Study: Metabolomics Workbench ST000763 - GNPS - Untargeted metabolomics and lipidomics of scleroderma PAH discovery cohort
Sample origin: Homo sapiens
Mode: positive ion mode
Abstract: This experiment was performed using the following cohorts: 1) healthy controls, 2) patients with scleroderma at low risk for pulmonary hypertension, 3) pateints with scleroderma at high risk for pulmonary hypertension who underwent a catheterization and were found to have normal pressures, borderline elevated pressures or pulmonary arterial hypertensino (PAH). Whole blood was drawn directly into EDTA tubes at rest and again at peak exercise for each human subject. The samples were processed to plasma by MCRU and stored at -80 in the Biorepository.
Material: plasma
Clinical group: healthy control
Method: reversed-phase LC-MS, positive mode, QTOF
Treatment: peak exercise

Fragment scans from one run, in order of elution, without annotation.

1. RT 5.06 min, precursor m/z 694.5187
694.5159=1000
579.5330=140
664.9784=83
492.4801=78
474.4677=67
280.2612=21
448.7828=19
654.4198=17
419.2492=11
624.4096=10
346.0191=9
348.2424=8
665.4877=8
236.2408=8
184.0699=6

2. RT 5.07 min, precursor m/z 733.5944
675.5427=1000
184.0726=292
733.5922=197
616.1707=14
657.5348=11

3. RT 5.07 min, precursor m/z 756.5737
545.5074=1000
698.5229=499
639.4671=165
697.5269=105
698.5599=86
184.0709=81
217.1991=65
285.2583=59
515.4460=57
123.1164=47
327.3109=47
638.4710=47
299.2759=45
189.1631=42
638.4438=42
573.4984=40
721.5091=40
327.2961=39
135.1142=39
121.1026=36
514.4737=33
325.2794=33

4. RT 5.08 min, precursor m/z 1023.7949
675.5458=1000
697.5205=837
1023.7894=556
519.4990=266
1005.6440=258
638.4554=251
1005.6748=192
698.5298=182
518.4993=144
184.0732=143
676.5359=64
633.1655=51
537.5252=50
514.4513=48
501.4982=46
262.2519=40
699.5658=40
843.6290=40
263.2574=39
536.5010=38
537.4951=32
676.5589=28

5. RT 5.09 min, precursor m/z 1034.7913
697.5233=1000
1034.7919=546
638.4535=157
698.5281=82
514.4606=47
644.2885=29
616.1636=22
413.2565=17
695.3111=16
643.3167=16
643.2833=12
639.4568=11
1013.9650=11

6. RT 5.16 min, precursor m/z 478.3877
88.1134=1000
478.3856=881
311.3140=277
310.3100=128
433.3275=28
476.8707=25
88.0780=14
395.2253=12

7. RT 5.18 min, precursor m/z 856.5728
856.5782=1000
798.5646=201
184.0730=129
838.5829=48
724.5443=45
838.5564=38
755.5452=27
753.5486=27
796.5609=19
295.0505=6

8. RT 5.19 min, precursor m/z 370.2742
361.2521=1000
162.9468=867
262.2535=601
222.0199=241
353.3481=207
118.9211=154
294.2121=115
239.1421=87
136.9309=83
325.2899=73
355.2595=66
86.0984=60
184.0715=56
173.1303=50
310.1558=49
335.3185=48
184.0778=47
104.1072=43
278.1779=41
361.7600=41
88.1132=41
180.9550=40

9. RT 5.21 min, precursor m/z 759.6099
701.5590=1000
184.0736=257
759.6092=174
683.5478=12

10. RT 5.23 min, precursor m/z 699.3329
639.1552=1000
595.1738=189
657.1760=157
682.4174=120
522.1378=117
594.1553=99
580.1437=98
640.4703=50
697.5360=40
682.3943=40
640.4473=39
639.4431=39
638.1516=39
639.1880=38
184.0782=31
595.1414=25
184.0688=13
569.4374=12

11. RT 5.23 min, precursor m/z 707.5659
707.5662=1000
648.4924=293
524.4981=153
500.4778=17
494.4811=14
494.5009=10
518.5005=6

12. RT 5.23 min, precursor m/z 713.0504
702.5616=1000
701.5607=846
184.0729=600
713.0419=465
664.4679=374
665.4696=317
540.4720=302
541.4799=248
703.5640=69
653.1410=53
683.5065=50
185.0772=48
519.5012=39
501.4852=27
701.5199=26
86.1013=22
397.2637=21
518.5082=20
666.4639=18
146.9790=18
500.4870=17
696.5150=14
